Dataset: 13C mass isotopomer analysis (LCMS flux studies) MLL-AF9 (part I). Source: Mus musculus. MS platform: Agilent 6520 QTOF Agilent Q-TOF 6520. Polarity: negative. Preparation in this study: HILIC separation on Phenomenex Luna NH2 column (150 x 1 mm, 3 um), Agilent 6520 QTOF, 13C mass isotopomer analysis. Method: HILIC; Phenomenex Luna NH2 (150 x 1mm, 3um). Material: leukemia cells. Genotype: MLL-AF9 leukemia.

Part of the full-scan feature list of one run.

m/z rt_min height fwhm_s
997.013 27.41 1.3e3 88
760.512 27.43 4.2e3 32
451.160 27.43 3.5e3 13
482.252 27.43 3.3e3 59
425.056 27.43 2.1e3 11
602.230 27.43 1.7e3 11
463.147 27.43 1.7e3 27
415.182 27.43 1.2e3 9
820.308 27.45 3.9e3 9
793.311 27.45 1.9e3 9
818.305 27.45 1.5e3 7
463.140 27.45 1.5e3 9
915.498 27.48 2.5e3 54
471.258 27.51 4.2e3 58
157.122 27.51 2.4e3 86
501.261 27.53 2.1e3 73
646.453 27.55 2.0e3 56
388.129 27.55 1.9e3 20
483.256 27.55 1.6e3 44
671.127 27.55 1.6e3 5
281.247 27.55 1.1e3 15
599.113 27.56 4.4e3 13
623.099 27.56 2.4e3 15
423.098 27.56 2.0e3 8
619.433 27.58 4.5e3 51
257.924 27.58 4.3e3 308
599.106 27.58 4.3e3 21
607.055 27.58 3.9e3 16
419.083 27.58 3.6e3 42
459.065 27.58 2.7e3 4
289.062 27.58 2.2e3 12
420.085 27.58 1.7e3 14
601.118 27.58 1.6e3 15
405.034 27.58 1.4e3 12
265.148 27.58 1.3e3 13
482.757 27.58 1.2e3 7
328.030 27.58 1.2e3 8
401.197 27.58 1.2e3 21
617.120 27.60 4.0e3 15
621.117 27.60 3.1e3 13
715.065 27.60 2.9e3 7
457.244 27.60 2.3e3 38
422.107 27.60 1.6e3 46
622.111 27.60 1.6e3 12
423.093 27.61 2.2e3 61
967.524 27.61 2.0e3 64
136.935 27.61 1.6e3 70
195.034 27.61 1.4e3 12
259.920 27.63 3.5e3 216
276.929 27.63 2.2e3 13
471.762 27.63 1.6e3 61
513.294 27.63 1.5e3 33
227.200 27.63 1.3e3 77
713.063 27.65 3.2e3 11
274.050 27.65 2.4e3 9
232.925 27.65 2.1e3 6
791.165 27.65 1.6e3 19
425.088 27.65 1.3e3 10
621.438 27.65 1.3e3 53
473.097 27.66 1.6e3 10
673.122 27.66 1.6e3 18
844.489 27.66 1.5e3 40
916.500 27.66 1.3e3 51
390.130 27.66 1.3e3 44
195.031 27.66 1.3e3 11
249.972 27.66 1.2e3 11
211.077 27.68 2.5e3 27
458.235 27.68 1.8e3 37
671.140 27.70 2.8e3 14
544.121 27.70 1.3e3 8
210.930 27.70 1.3e3 23
468.128 27.70 1.2e3 6
400.052 27.71 2.1e3 177
483.151 27.71 1.5e3 13
304.063 27.71 1.2e3 29
347.087 27.73 1.9e3 34
328.034 27.73 1.4e3 16
483.254 27.73 1.3e3 37
580.100 27.75 3.0e3 6
325.184 27.75 3.0e3 16
289.066 27.75 2.4e3 7
160.843 27.75 1.1e3 10
345.085 27.76 4.5e3 51
725.486 27.76 2.1e3 17
959.011 27.76 1.8e3 31
306.077 27.76 1.4e3 6
619.127 27.78 2.7e3 25
343.090 27.78 1.8e3 25
890.574 27.78 1.4e3 14
288.066 27.78 1.3e3 47
742.175 27.78 1.1e3 9
343.085 27.80 1.9e3 18
824.547 27.80 1.2e3 47
235.180 27.81 3.7e3 136
751.454 27.81 1.3e3 27
197.808 27.81 1.3e3 8
778.549 27.81 1.2e3 25
620.130 27.83 1.3e3 25
621.122 27.83 1.3e3 8
365.255 27.83 1.2e3 9
585.106 27.85 1.6e3 16
643.115 27.85 1.4e3 21
959.522 27.86 1.3e3 22
543.271 27.86 1.2e3 11
726.506 27.86 1.2e3 7
210.930 27.86 1.2e3 25
317.099 27.86 1.1e3 9
273.154 27.88 1.6e3 82
945.529 27.88 1.3e3 59
814.548 27.88 1.3e3 67
197.804 27.88 1.3e3 13
661.359 27.88 1.2e3 12
271.156 27.90 4.1e3 133
763.172 27.90 3.9e3 16
531.088 27.90 1.8e3 17
486.249 27.90 1.6e3 56
317.094 27.90 1.4e3 24
664.192 27.90 1.1e3 21
581.093 27.91 3.5e3 8
437.266 27.91 2.2e3 30
483.143 27.91 1.3e3 8
531.279 27.91 1.1e3 56
463.286 27.93 1.7e3 18
331.920 27.93 1.5e3 20
273.155 27.93 1.5e3 7
195.030 27.95 1.2e3 11
730.114 27.96 3.5e3 25
326.034 27.96 2.9e3 43
359.118 27.96 1.4e3 9
424.098 27.96 1.3e3 81
360.138 27.96 1.1e3 33
673.125 27.98 2.2e3 23
465.274 27.98 1.6e3 10
543.280 27.98 1.1e3 8
276.930 28.00 2.7e3 187
463.280 28.00 1.9e3 30
415.177 28.00 1.5e3 36
329.921 28.00 1.4e3 120
530.080 28.00 1.2e3 21
746.536 28.01 3.9e3 57
787.080 28.01 3.1e3 23
525.107 28.01 2.1e3 19
316.063 28.01 1.4e3 26
740.523 28.03 4.2e3 114
581.109 28.03 3.7e3 9
531.077 28.03 1.6e3 6
431.178 28.03 1.2e3 82
837.120 28.03 1.2e3 8
804.562 28.03 1.2e3 21
687.178 28.03 1.2e3 15
711.461 28.03 1.1e3 17
345.088 28.05 3.4e3 12
529.078 28.05 2.6e3 21
837.133 28.05 1.4e3 22
374.140 28.05 1.3e3 19
813.546 28.06 3.4e3 66
332.915 28.06 2.7e3 153
780.490 28.06 1.4e3 5
793.181 28.08 2.7e3 19
545.125 28.10 3.9e3 21
836.118 28.10 2.2e3 23
779.150 28.10 1.8e3 30
836.544 28.11 2.6e3 70
721.173 28.11 2.3e3 32
792.174 28.11 1.3e3 53
741.526 28.13 2.1e3 104
197.807 28.13 1.5e3 64
333.107 28.13 1.2e3 7
289.061 28.15 2.5e3 43
467.135 28.15 2.0e3 37
331.918 28.15 1.8e3 71
249.159 28.15 1.3e3 32
664.317 28.15 1.1e3 28
800.545 28.16 2.6e3 48
388.130 28.16 2.4e3 325
389.121 28.16 1.5e3 34
695.461 28.16 1.2e3 56
780.511 28.16 1.1e3 7
312.168 28.18 1.2e3 7
331.101 28.20 2.1e3 16
844.573 28.20 1.4e3 12
795.184 28.20 1.4e3 14
162.838 28.20 1.4e3 123
790.562 28.20 1.3e3 11
458.232 28.20 1.2e3 12
791.196 28.21 2.9e3 15
775.539 28.21 1.9e3 10
446.233 28.21 1.8e3 41
764.531 28.21 1.5e3 94
801.540 28.21 1.5e3 9
582.079 28.23 1.4e3 5
663.329 28.23 1.4e3 13
466.135 28.25 3.9e3 33
801.547 28.25 1.5e3 56
516.274 28.26 1.4e3 13
545.106 28.26 1.2e3 49
482.753 28.26 1.2e3 22
457.239 28.26 1.2e3 15
852.148 28.26 1.1e3 43
594.156 28.28 1.9e3 20
447.218 28.28 1.3e3 29
400.049 28.30 1.9e3 14
211.078 28.30 1.3e3 30
774.537 28.31 3.8e3 77
821.596 28.31 1.7e3 14
529.287 28.33 1.3e3 9
502.255 28.33 1.3e3 17
848.647 28.33 1.3e3 14
359.116 28.35 1.5e3 15
236.177 28.35 1.4e3 14
372.133 28.38 1.6e3 69
931.487 28.38 1.3e3 26
780.512 28.38 1.2e3 11
463.144 28.40 3.8e3 25
603.244 28.40 1.5e3 11
802.573 28.41 1.2e3 29
815.194 28.41 1.2e3 11
613.158 28.41 1.2e3 29
583.199 28.43 1.6e3 24
737.193 28.43 1.4e3 12
617.151 28.43 1.3e3 8
662.225 28.45 3.4e3 17
407.156 28.45 1.6e3 99
819.292 28.45 1.3e3 17
431.171 28.45 1.2e3 14
908.141 28.46 2.9e3 44
793.184 28.46 2.7e3 26
830.950 28.46 1.3e3 21
765.177 28.46 1.1e3 7
171.137 28.48 1.5e3 44
501.256 28.48 1.5e3 11
472.247 28.48 1.4e3 10
331.266 28.48 1.3e3 84
830.436 28.48 1.3e3 25
742.530 28.48 1.2e3 52
909.139 28.50 3.9e3 36
770.535 28.50 3.3e3 92
815.188 28.50 1.3e3 18
907.139 28.51 4.2e3 40
831.440 28.51 1.2e3 10
653.123 28.53 2.0e3 31
794.184 28.53 1.8e3 57
795.189 28.55 1.5e3 31
422.110 28.55 1.3e3 15
359.122 28.55 1.2e3 6
829.949 28.55 1.2e3 29
502.247 28.55 1.2e3 12
390.133 28.55 1.1e3 20
863.220 28.56 2.4e3 26
652.137 28.56 2.2e3 83
766.539 28.56 1.7e3 50
910.141 28.58 2.3e3 38
198.954 28.58 1.3e3 29
803.132 28.58 1.2e3 39
649.471 28.60 3.4e3 141
773.551 28.60 3.4e3 51
567.213 28.60 3.1e3 116
293.173 28.60 3.0e3 8
271.101 28.60 2.0e3 18
389.121 28.60 1.4e3 31
650.138 28.61 4.3e3 85
861.224 28.61 3.6e3 22
619.149 28.61 1.7e3 20
371.241 28.61 1.6e3 40
458.224 28.61 1.3e3 23
329.285 28.61 1.1e3 23
801.136 28.63 1.4e3 50
867.575 28.63 1.2e3 62
143.106 28.65 2.1e3 55
757.499 28.65 1.6e3 41
516.279 28.65 1.5e3 9
447.226 28.65 1.3e3 30
297.151 28.66 2.2e3 45
525.137 28.66 1.7e3 47
281.248 28.66 1.3e3 164
359.119 28.66 1.3e3 22
529.284 28.66 1.3e3 46
785.246 28.66 1.2e3 22
314.905 28.68 1.8e3 106
503.264 28.68 1.5e3 69
227.200 28.70 1.2e3 34
617.151 28.71 2.4e3 19
997.011 28.71 1.2e3 10
415.179 28.71 1.2e3 27
751.510 28.73 1.1e3 31
769.535 28.75 2.8e3 140
288.067 28.75 1.2e3 53
472.246 28.76 1.3e3 9
663.511 28.76 1.2e3 19
431.175 28.76 1.1e3 15
210.930 28.76 1.1e3 33
667.181 28.78 2.2e3 32
317.091 28.78 1.4e3 7
176.044 28.78 1.2e3 81
701.174 28.80 1.9e3 28
772.195 28.80 1.5e3 34
723.194 28.80 1.5e3 25
331.917 28.80 1.5e3 59
577.123 28.80 1.4e3 46
487.275 28.80 1.4e3 34
661.198 28.81 2.3e3 47
445.127 28.83 3.5e3 11
722.201 28.83 2.5e3 23
780.507 28.85 1.4e3 8
866.575 28.86 2.6e3 72
746.555 28.86 1.5e3 148
764.526 28.86 1.3e3 11
839.560 28.88 3.1e3 62
249.974 28.88 1.5e3 121
306.075 28.88 1.5e3 46
316.062 28.88 1.4e3 24
691.491 28.90 1.3e3 13
472.253 28.90 1.2e3 7
991.224 28.90 1.1e3 48
466.132 28.91 3.7e3 80
446.235 28.91 2.4e3 34
591.398 28.91 1.6e3 50
677.504 28.93 3.4e3 101
674.250 28.95 1.5e3 28
711.468 28.95 1.4e3 100
1045.209 28.95 1.3e3 59
673.249 28.96 3.0e3 34
256.235 28.98 1.6e3 55
329.146 28.98 1.3e3 53
59.014 29.00 4.5e3 113
317.096 29.00 1.3e3 52
198.953 29.00 1.3e3 72
347.089 29.01 2.0e3 51
388.127 29.01 1.9e3 9
497.251 29.01 1.6e3 23
331.102 29.03 2.5e3 84
249.973 29.03 1.4e3 46
617.419 29.03 1.3e3 32
605.452 29.03 1.3e3 62
916.245 29.03 1.2e3 56
753.503 29.03 1.1e3 34
582.076 29.05 1.8e3 94
921.192 29.05 1.8e3 57
390.129 29.05 1.2e3 48
617.428 29.05 1.2e3 35
458.218 29.05 1.1e3 8
771.541 29.06 1.5e3 121
751.522 29.06 1.5e3 5
1047.213 29.06 1.4e3 30
501.251 29.06 1.3e3 8
840.564 29.06 1.3e3 68
745.555 29.08 4.0e3 209
798.555 29.08 2.7e3 134
591.398 29.08 1.4e3 34
518.272 29.08 1.3e3 19
431.174 29.08 1.2e3 42
290.066 29.08 1.1e3 19
329.092 29.10 2.7e3 148
687.521 29.10 1.8e3 77
780.527 29.10 1.3e3 21
129.091 29.10 1.1e3 38
501.255 29.11 1.4e3 37
663.517 29.11 1.2e3 60
581.074 29.13 4.2e3 152
822.581 29.13 2.6e3 60
846.637 29.13 2.5e3 39
422.109 29.13 1.2e3 48
1031.197 29.15 2.2e3 42
593.125 29.15 1.7e3 13
802.574 29.15 1.3e3 26
415.175 29.16 1.2e3 18
713.186 29.18 3.8e3 83
328.032 29.18 1.4e3 49
892.250 29.18 1.4e3 27
922.188 29.18 1.3e3 14
983.157 29.18 1.2e3 59
923.189 29.20 1.8e3 54
471.260 29.20 1.6e3 12
459.018 29.20 1.6e3 113
891.593 29.21 1.5e3 83
973.219 29.21 1.4e3 47
848.645 29.23 2.3e3 15
779.539 29.23 1.3e3 26
317.095 29.23 1.2e3 15
913.242 29.25 3.6e3 70
935.248 29.25 1.4e3 28
290.063 29.25 1.2e3 50
774.182 29.26 2.0e3 11
981.278 29.26 1.8e3 26
1030.196 29.28 3.5e3 49
274.051 29.28 3.1e3 118
752.529 29.28 1.7e3 102
983.276 29.28 1.6e3 37
501.263 29.28 1.4e3 15
764.539 29.28 1.4e3 8
981.154 29.28 1.3e3 63
832.626 29.30 1.3e3 45
862.644 29.30 1.2e3 33
486.247 29.30 1.2e3 77
389.124 29.31 1.7e3 12
922.192 29.31 1.6e3 26
314.904 29.31 1.5e3 14
773.165 29.33 3.7e3 88
726.525 29.35 2.3e3 87
623.084 29.35 1.5e3 97
